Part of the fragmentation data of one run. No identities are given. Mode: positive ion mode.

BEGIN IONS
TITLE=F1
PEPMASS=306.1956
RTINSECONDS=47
85.9217 7
114.0817 6
121.9912 6
129.0645 16
132.1014 45
147.0762 92
157.1304 11
175.0695 100
176.0747 11
183.1111 6
191.0794 10
216.1426 11
219.1342 56
220.1361 14
229.1158 8
271.1366 8
287.1190 16
288.1539 22
END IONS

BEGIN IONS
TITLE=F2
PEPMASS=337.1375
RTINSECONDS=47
98.0610 70
119.0445 63
122.0769 73
132.0784 77
137.0277 70
139.0531 77
176.1007 67
178.9779 80
202.0732 80
221.9574 83
246.9874 83
249.1545 100
277.0784 67
279.1774 80
309.1468 67
320.0900 70
331.6869 87
335.1396 67
END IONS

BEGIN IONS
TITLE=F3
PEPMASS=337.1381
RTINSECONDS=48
129.1042 73
138.0986 70
181.0427 77
189.0674 93
198.1244 70
200.0462 77
207.1059 73
220.0775 90
221.1229 93
249.1664 90
255.1439 97
267.9930 87
272.1720 100
288.1419 73
292.2675 93
310.9990 90
319.9966 80
335.0232 80
END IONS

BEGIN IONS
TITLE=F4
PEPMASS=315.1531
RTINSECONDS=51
105.0321 52
135.0866 7
149.0589 100
150.0644 18
151.0660 8
157.0868 8
159.9808 7
169.0617 8
174.0697 8
185.0131 8
203.0978 10
211.1079 11
211.9914 7
212.0117 7
216.1398 7
263.7040 7
303.0385 7
313.2895 8
END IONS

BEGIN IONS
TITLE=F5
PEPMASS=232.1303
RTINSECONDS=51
94.0661 8
105.0364 3
107.0510 3
108.0807 6
111.0420 3
121.0969 4
127.0520 3
132.0323 7
133.0307 5
171.0874 8
173.0779 6
188.1181 100
189.1205 21
190.1249 4
197.0138 4
200.1333 3
214.0979 4
230.1546 4
END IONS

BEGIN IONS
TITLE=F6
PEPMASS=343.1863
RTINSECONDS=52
105.0333 74
113.1048 7
117.0592 7
122.0703 7
129.0545 7
156.0766 7
157.0867 8
163.0754 100
164.0781 24
185.1654 13
198.0768 7
226.1508 8
235.0729 7
302.0734 8
310.0634 7
332.2013 8
340.1046 8
341.1806 7
END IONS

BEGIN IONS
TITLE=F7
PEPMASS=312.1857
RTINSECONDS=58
93.0430 10
102.9906 9
105.0348 40
106.0396 12
121.0728 11
131.0680 12
137.0230 10
149.0601 100
175.0337 13
185.0076 11
193.0883 11
225.0041 10
232.0464 11
266.1467 64
267.1580 22
268.1622 10
292.0363 10
294.2797 11
END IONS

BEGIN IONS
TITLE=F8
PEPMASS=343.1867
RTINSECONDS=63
105.0335 64
106.0361 10
129.0657 6
129.1154 5
163.0750 100
164.0779 17
169.0491 6
185.1689 11
199.0927 6
201.1499 6
213.1625 5
215.1439 7
227.0037 5
247.1373 5
267.1569 6
300.0240 7
316.0615 6
324.1187 6
END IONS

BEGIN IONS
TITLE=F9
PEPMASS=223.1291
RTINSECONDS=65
103.0520 22
104.0595 9
120.0799 92
123.0034 8
136.0750 8
148.0763 8
149.0578 20
150.0962 11
166.0845 100
167.0861 21
177.0998 39
185.0099 8
191.0600 10
197.0119 10
205.1969 9
206.0777 23
207.0587 14
221.0314 12
END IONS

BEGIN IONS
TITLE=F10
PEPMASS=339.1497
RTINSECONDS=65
118.9165 4
120.0804 8
128.0826 4
139.0477 10
140.0559 4
177.1075 4
198.7936 3
205.9895 4
206.8293 4
209.0803 4
216.0956 4
234.1286 4
256.1227 4
259.0906 4
270.1126 4
273.1011 4
323.1349 4
337.1055 100
END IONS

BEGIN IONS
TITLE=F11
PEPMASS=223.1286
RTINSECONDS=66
103.0549 28
107.0823 7
120.0800 100
121.0821 11
128.0692 7
138.9686 7
149.0611 12
161.0967 7
166.0850 75
167.0883 11
167.1281 7
168.0909 8
173.1030 8
176.1139 12
177.1026 36
178.1037 10
179.0337 8
182.9632 7
END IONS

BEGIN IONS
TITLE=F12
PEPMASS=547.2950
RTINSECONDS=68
115.0522 4
117.0686 6
118.0641 9
132.0789 6
142.0633 6
143.0668 4
144.0803 6
146.0607 50
147.0633 4
170.0595 8
188.0699 67
189.0724 5
205.0965 100
206.0992 9
207.1060 5
337.1131 7
365.1331 5
526.9889 4
END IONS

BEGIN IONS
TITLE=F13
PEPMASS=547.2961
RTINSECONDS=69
116.0482 3
117.0559 4
118.0656 7
144.0791 9
146.0588 38
146.1712 3
147.0618 6
159.0891 17
170.0589 6
188.0704 76
189.0716 16
202.1411 3
205.0972 100
206.0993 17
216.0374 3
273.1540 3
337.1073 9
496.4910 3
END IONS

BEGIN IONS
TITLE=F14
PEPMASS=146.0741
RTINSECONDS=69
90.0468 7
91.0558 14
115.0527 24
116.0461 8
117.0586 25
118.0647 100
119.0675 21
125.0385 9
128.0490 16
131.0430 7
133.0491 9
142.0647 8
143.0702 13
144.0799 82
END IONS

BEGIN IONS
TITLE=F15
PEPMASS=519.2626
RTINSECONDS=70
117.0558 4
118.0677 6
119.0682 4
130.0631 3
132.0810 4
142.0648 4
143.0776 4
144.0804 6
146.0605 38
147.0625 3
159.0917 6
170.0576 4
188.0703 64
189.0733 6
205.0971 100
206.1008 22
283.0580 3
498.5578 2
END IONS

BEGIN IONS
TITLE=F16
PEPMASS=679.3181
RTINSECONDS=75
188.0762 6
197.0344 7
282.1020 5
337.1046 93
338.1117 12
339.1153 5
341.1357 5
363.1313 5
365.1344 100
365.1922 6
366.1369 40
367.1386 9
369.1151 18
372.0981 5
423.1670 5
465.2716 6
480.0246 6
548.5753 5
END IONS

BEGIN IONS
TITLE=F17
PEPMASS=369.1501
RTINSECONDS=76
117.0915 49
133.0880 51
136.0797 64
136.1145 53
189.1221 56
192.0592 67
205.1459 53
207.0584 76
211.1324 51
242.0378 56
249.0415 64
270.1128 56
332.0600 56
349.1337 76
362.8288 56
366.1365 64
367.1479 100
367.2050 71
END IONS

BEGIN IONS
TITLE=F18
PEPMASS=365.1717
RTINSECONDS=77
116.0674 47
122.0571 38
124.0561 43
129.1017 34
136.0751 41
143.1104 40
150.0305 38
159.0867 36
164.0782 41
166.0965 33
167.0690 100
170.9879 36
187.1149 38
188.9307 41
200.1052 38
216.1221 36
252.0882 41
328.1872 38
END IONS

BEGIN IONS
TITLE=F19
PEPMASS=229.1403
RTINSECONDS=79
91.0553 3
111.0943 3
116.0713 14
118.0865 41
119.0877 4
138.0883 4
139.0961 4
143.9249 3
149.0607 12
155.1143 4
179.1295 3
183.1118 100
184.1132 13
185.1671 5
209.1637 4
211.1060 5
227.0857 4
227.1745 7
END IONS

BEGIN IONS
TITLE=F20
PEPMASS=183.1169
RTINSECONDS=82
82.1002 31
84.0101 44
95.0522 36
112.0352 35
112.0836 38
116.9708 31
118.9447 31
127.9792 71
138.0887 46
139.0671 32
139.1046 38
141.0980 32
141.9593 100
152.0489 39
159.9696 68
161.0514 39
164.0553 35
167.1050 38
END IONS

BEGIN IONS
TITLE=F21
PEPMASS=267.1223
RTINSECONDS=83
103.0502 8
109.1019 7
120.0510 7
142.9747 7
149.1404 8
159.1091 6
180.1021 6
183.1165 11
209.1090 7
221.1257 7
229.1201 9
231.0740 11
237.1044 8
249.0870 100
250.0910 8
251.1011 7
256.1292 7
265.1485 7
END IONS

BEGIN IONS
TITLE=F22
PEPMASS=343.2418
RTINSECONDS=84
105.0325 16
119.0510 2
120.9984 2
136.0779 3
143.8438 2
163.0747 23
164.0789 2
165.0874 2
183.0981 100
184.1008 6
197.0203 2
229.1146 4
244.1208 3
265.0228 2
271.1136 3
299.2599 2
309.1718 2
341.1760 4
END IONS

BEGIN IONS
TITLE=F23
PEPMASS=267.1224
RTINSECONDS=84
121.0378 12
125.0940 7
135.1188 7
149.0919 8
179.0683 8
181.1148 9
204.1332 9
228.1555 7
229.1203 13
231.0630 7
231.0841 8
232.1190 7
245.0693 7
248.0979 8
249.0857 100
250.0917 14
257.0752 8
265.1598 8
END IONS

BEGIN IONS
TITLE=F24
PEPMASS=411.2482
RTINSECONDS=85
102.0565 11
181.0560 9
183.0986 100
184.1020 12
186.0231 9
201.1189 8
213.1276 8
235.1094 8
251.0107 10
251.0983 39
253.0076 8
308.8286 10
317.2043 8
334.0919 8
335.1030 8
350.1849 9
376.1708 8
409.0969 8
END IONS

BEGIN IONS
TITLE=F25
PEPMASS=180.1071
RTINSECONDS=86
91.0287 22
97.9673 38
99.0440 17
107.0843 22
123.0234 20
123.0388 17
139.9878 21
141.9561 46
143.1059 100
144.1115 19
145.1153 18
149.0628 21
159.9606 19
162.0799 21
165.0858 22
169.0641 24
171.0877 79
178.0613 18
END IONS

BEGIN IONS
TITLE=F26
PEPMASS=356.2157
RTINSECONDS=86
109.0729 37
110.0740 47
163.0763 100
181.0828 43
183.1007 47
191.0244 43
206.8695 40
240.0435 37
267.0595 60
276.0764 40
295.1194 75
310.1739 50
335.1505 40
338.0469 37
338.6613 40
346.1188 38
353.2053 40
354.1946 58
END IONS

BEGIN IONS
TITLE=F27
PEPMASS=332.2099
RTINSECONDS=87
105.0334 22
111.0838 5
132.0979 5
140.0772 6
149.0593 100
150.0628 15
167.0639 6
173.0899 10
181.0507 6
184.1701 5
200.0601 6
215.1044 6
243.1340 6
251.1073 6
254.1348 5
255.0771 5
267.0757 6
300.1412 6
END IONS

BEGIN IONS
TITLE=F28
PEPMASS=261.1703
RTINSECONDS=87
102.0545 10
115.0558 8
130.0498 25
132.1017 100
142.0491 9
142.0646 10
144.0775 14
159.0912 23
173.1003 7
175.9740 9
193.0993 6
196.0141 6
198.1113 33
199.0631 8
217.0730 9
243.1341 19
244.1169 48
245.0902 39
END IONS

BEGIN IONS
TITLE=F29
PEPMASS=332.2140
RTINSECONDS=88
105.0340 28
132.1040 6
134.0278 6
149.0602 100
150.0626 17
151.0615 6
159.0766 5
165.0806 5
167.0048 6
176.1086 6
183.0768 6
199.1836 5
208.9653 5
210.0906 5
288.2025 6
303.1905 6
325.1827 7
330.2471 7
END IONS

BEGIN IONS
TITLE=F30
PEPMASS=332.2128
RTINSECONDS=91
99.0894 7
105.0330 35
106.0340 9
109.0001 5
149.0586 100
150.0614 14
151.0623 6
173.0906 9
174.0852 6
176.1009 7
183.0806 6
185.1676 14
201.0882 5
214.1708 6
221.0664 5
255.1371 6
298.8368 6
330.2029 12
END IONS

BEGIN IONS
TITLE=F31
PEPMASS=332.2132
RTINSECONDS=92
93.0333 7
105.0341 19
110.0697 11
149.0596 100
150.0600 14
151.0330 6
157.1388 8
173.0907 7
187.1055 8
188.0678 7
197.1290 7
201.0878 8
202.0840 7
203.1065 6
298.9055 8
314.1680 8
321.3394 9
322.1419 7
END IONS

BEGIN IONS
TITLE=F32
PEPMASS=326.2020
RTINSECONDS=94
97.0750 9
105.0326 9
110.0736 20
124.0861 28
138.1026 8
156.0774 100
157.0745 18
159.0766 10
168.0773 14
189.0755 9
212.0635 14
235.1521 12
236.1756 21
253.1373 9
280.1614 25
284.0522 10
285.2779 28
310.1718 9
END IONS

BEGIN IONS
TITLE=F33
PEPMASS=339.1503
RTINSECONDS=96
89.9073 5
95.0871 6
121.0413 7
130.0661 5
181.0830 39
182.0830 7
183.0789 5
183.1003 4
185.0697 5
203.0466 5
224.1310 4
229.0815 5
242.0284 4
248.0822 4
310.1579 6
317.2327 5
321.1037 19
337.1043 100
END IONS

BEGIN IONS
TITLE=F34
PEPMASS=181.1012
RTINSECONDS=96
95.0852 36
97.9693 67
118.0422 43
119.0749 45
123.0461 86
123.1226 45
136.0777 36
137.0598 45
137.9626 40
141.9608 100
143.0365 36
157.0533 60
158.0525 48
159.9677 79
163.0051 45
165.0562 71
165.0922 67
179.0682 41
END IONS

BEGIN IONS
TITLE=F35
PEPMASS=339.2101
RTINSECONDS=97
107.0473 6
121.0391 8
122.0417 6
132.1012 6
155.0572 5
169.0589 7
181.0826 77
182.0859 11
187.0930 5
219.0461 5
246.0570 5
260.1287 6
277.1297 5
295.1944 6
321.1079 23
324.1151 6
332.6506 5
337.1031 100
END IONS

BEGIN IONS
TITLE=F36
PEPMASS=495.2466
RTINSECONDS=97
125.0651 6
148.0618 7
163.0813 6
179.0230 6
236.0951 6
236.1837 7
244.0996 6
256.0878 6
267.0724 6
319.1372 6
329.2200 10
337.1046 100
338.1075 36
365.1692 6
379.0763 6
394.1587 7
406.0901 6
482.1394 7
END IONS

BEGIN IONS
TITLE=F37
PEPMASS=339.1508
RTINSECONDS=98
118.0637 4
121.0375 4
122.0504 4
137.0602 4
174.1115 4
181.0836 30
182.0864 6
183.1006 8
223.1021 4
242.9230 4
245.0723 4
277.1260 5
283.1212 4
318.6684 5
321.1069 22
331.2115 5
337.1048 100
339.1558 5
END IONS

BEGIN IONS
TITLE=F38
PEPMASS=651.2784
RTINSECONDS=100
171.0685 6
225.0995 6
246.9280 7
293.1075 6
295.0715 7
303.1040 7
334.1319 6
336.0537 6
337.1051 100
338.1074 20
339.1127 15
363.9544 8
457.1115 7
474.5381 6
568.1855 6
620.2773 8
633.2994 7
647.9540 6
END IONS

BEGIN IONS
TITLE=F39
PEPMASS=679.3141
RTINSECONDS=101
105.0305 10
169.0589 8
217.1141 8
227.0576 10
265.0098 9
282.1219 10
327.1469 8
337.1024 62
338.1073 19
343.1068 12
365.1364 100
366.1362 36
529.7024 11
606.8221 10
638.2225 10
650.9182 9
670.6517 10
673.3010 13
END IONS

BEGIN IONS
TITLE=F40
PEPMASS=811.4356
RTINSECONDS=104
93.0416 11
110.0706 100
122.0702 13
171.0758 9
183.1172 14
193.1087 15
221.1003 10
239.1142 18
241.0795 15
263.1098 11
298.1439 11
365.1765 8
371.1893 11
378.1747 7
400.1179 7
413.1757 9
641.1619 7
694.5989 8
END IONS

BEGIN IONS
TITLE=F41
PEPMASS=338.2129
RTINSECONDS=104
104.0526 29
104.0729 100
110.0676 43
138.0045 29
149.0505 27
156.0764 30
161.0335 26
174.1010 27
181.0452 36
187.0005 27
189.1219 27
192.0589 31
202.0815 26
211.7856 38
278.1593 33
320.1711 56
320.2853 29
323.1687 30
END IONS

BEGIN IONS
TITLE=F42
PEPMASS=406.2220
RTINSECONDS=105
110.0706 49
138.0876 23
147.0765 33
183.1123 94
211.1081 58
221.1004 18
239.1095 18
243.0871 28
267.1107 28
292.1228 23
298.1386 33
301.1329 100
388.1715 73
388.6717 39
389.1685 17
397.1752 64
397.6790 44
398.1750 19
END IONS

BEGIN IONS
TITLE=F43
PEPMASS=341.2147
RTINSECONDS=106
105.0341 38
110.0735 16
128.9166 10
156.0788 26
157.0766 14
163.0747 100
181.0472 17
182.0820 10
184.1052 12
221.0753 10
222.2001 9
240.0988 9
261.1686 9
271.0905 13
279.1296 9
285.1388 9
339.1092 12
339.1711 17
END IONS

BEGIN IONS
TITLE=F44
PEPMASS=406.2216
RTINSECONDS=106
110.0708 53
130.0509 22
147.0764 19
183.1116 100
211.1082 87
212.1157 21
239.1166 21
249.0979 21
260.1158 28
264.1093 21
298.1393 35
301.1339 92
302.1326 21
388.1721 87
389.1643 31
397.1773 72
397.6730 34
398.6677 22
END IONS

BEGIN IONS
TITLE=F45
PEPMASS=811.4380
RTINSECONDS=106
110.0706 100
111.0753 21
150.0719 19
183.1142 24
194.0925 37
211.1141 21
239.1116 29
249.0947 31
267.1073 26
298.1404 30
358.1043 21
364.0112 21
394.9248 18
502.1687 18
638.2827 21
665.2750 32
704.2431 24
711.2890 20
END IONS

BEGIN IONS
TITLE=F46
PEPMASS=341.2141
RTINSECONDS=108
105.0345 34
110.0707 25
114.0477 7
115.0542 7
120.0227 11
139.0507 8
146.0581 7
156.0759 60
157.0776 7
158.1171 11
163.0356 10
163.0748 100
170.1283 9
181.0613 8
238.1189 8
279.1555 8
285.0449 8
326.2017 8
END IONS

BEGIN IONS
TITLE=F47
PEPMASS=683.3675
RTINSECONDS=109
110.0713 100
167.0871 14
183.1140 26
262.1303 18
263.1389 13
280.1214 20
285.1212 34
301.0925 16
338.1103 39
348.1041 14
365.1354 28
366.1389 24
367.1377 16
573.4724 13
595.8757 20
620.6038 14
629.2773 16
662.5352 13
END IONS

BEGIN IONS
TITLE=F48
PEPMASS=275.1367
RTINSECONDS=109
120.0771 100
130.0614 78
165.1700 93
172.0841 74
178.9990 70
204.9919 81
216.1186 70
217.1017 78
230.1660 85
232.1396 89
233.1487 74
234.0921 81
251.0882 78
251.8765 100
252.1416 93
259.1162 78
269.1559 81
273.1094 74
END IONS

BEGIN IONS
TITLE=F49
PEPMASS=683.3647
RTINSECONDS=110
110.0729 100
138.0630 19
141.0672 18
168.0109 20
239.1135 20
285.1210 22
337.1056 34
338.1118 39
365.1348 78
366.1418 62
367.1463 19
403.6815 19
536.2526 24
600.7636 19
624.4933 19
626.4476 19
676.2913 18
678.9309 19
END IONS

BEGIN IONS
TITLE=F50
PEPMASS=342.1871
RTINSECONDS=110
105.0333 47
112.0835 6
116.9795 6
123.0453 9
156.0739 14
163.0750 100
164.0775 27
211.1097 8
212.1128 9
219.0990 7
228.1464 6
237.7446 9
281.1474 6
321.0189 7
325.1431 13
333.1584 7
339.3860 8
340.1681 6
END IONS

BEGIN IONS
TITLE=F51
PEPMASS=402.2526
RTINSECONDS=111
110.0724 47
120.0811 16
137.0602 25
164.1186 16
209.1381 48
210.1431 15
218.0878 14
233.0954 16
237.1346 100
243.0874 20
265.1520 32
299.1086 17
308.6784 16
322.1172 15
346.8478 15
370.4582 16
384.2010 18
387.6840 17
END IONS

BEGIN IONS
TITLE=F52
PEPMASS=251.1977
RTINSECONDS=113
105.0692 61
129.1044 69
131.8796 61
133.1040 61
173.0715 67
178.0878 61
189.1274 61
191.0271 61
211.1409 72
222.1202 64
227.0936 69
231.1838 69
235.1215 69
239.1632 78
240.1339 100
243.1555 61
249.1217 69
249.1511 61
END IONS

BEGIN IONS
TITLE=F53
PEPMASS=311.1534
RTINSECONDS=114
91.0496 5
95.0871 5
121.0390 12
169.0460 5
181.0720 5
183.0600 5
197.1261 6
210.0387 5
221.1632 6
226.1507 5
254.1252 5
266.1828 16
279.1308 5
282.0818 5
293.1136 100
294.1185 11
295.1085 8
309.1307 8
END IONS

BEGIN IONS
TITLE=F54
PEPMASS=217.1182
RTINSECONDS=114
127.0535 8
128.0647 9
130.0629 12
132.0783 17
135.0102 8
141.0531 12
143.0752 16
144.0807 100
145.0820 22
146.0701 8
152.0611 9
170.1546 10
171.0910 15
175.1126 8
183.0977 8
184.1242 12
186.0447 10
189.0591 9
END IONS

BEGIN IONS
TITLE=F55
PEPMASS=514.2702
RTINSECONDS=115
110.0706 23
130.0492 14
148.0596 53
149.0630 16
183.1127 24
193.1091 11
211.1153 12
222.0866 11
235.0919 100
239.1133 18
267.1072 16
396.1514 11
409.6631 12
440.6908 18
505.2145 66
505.7103 58
506.2103 26
508.2504 14
END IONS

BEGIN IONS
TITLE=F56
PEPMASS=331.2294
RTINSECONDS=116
103.9594 10
105.0333 13
130.0683 8
136.0807 8
149.0596 100
150.0621 10
151.9900 8
158.0950 13
175.1205 13
197.1278 9
199.1106 8
199.1798 10
200.0600 10
237.1013 11
251.0977 9
253.1530 11
271.1453 8
278.1459 12
END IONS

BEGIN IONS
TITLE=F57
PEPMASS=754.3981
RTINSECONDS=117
176.1059 57
258.1059 55
271.1015 73
352.6710 78
408.1551 86
410.1833 76
431.6551 59
496.1938 76
519.6508 57
531.2227 57
552.2148 71
552.5545 59
609.7742 78
663.2454 71
691.8403 57
715.3409 57
727.2912 59
752.3089 100
END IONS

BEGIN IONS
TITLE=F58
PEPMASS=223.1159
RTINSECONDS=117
100.9806 45
107.0411 51
120.0697 57
134.0554 47
151.0844 49
152.0489 49
164.0196 47
168.0264 45
183.1003 45
194.0481 72
197.1015 77
197.1279 91
198.1046 62
203.0579 45
204.9322 53
205.0864 100
207.0294 45
210.1569 53
END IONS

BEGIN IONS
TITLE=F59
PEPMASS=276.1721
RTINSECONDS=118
111.0806 14
116.0335 71
128.0618 13
129.0656 26
130.0493 14
132.0640 18
145.0554 13
147.0771 22
162.0390 100
163.0425 13
202.0855 20
230.1387 37
232.0554 13
241.0334 16
247.0967 16
257.1482 26
257.2473 14
258.0748 19
END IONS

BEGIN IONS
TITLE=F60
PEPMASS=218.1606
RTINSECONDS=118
97.0658 8
99.0396 7
115.0393 9
119.0510 7
123.0788 7
130.0576 8
141.0895 7
147.0799 7
155.1073 14
165.0913 19
167.1101 8
170.0583 7
183.1001 100
184.1044 13
185.1149 11
201.1106 15
208.1039 10
215.0214 7
END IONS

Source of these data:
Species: Homo sapiens
Instrument: maXis
Preparation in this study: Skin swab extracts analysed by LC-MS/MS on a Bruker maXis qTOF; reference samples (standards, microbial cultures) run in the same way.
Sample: material: skin swab
Project: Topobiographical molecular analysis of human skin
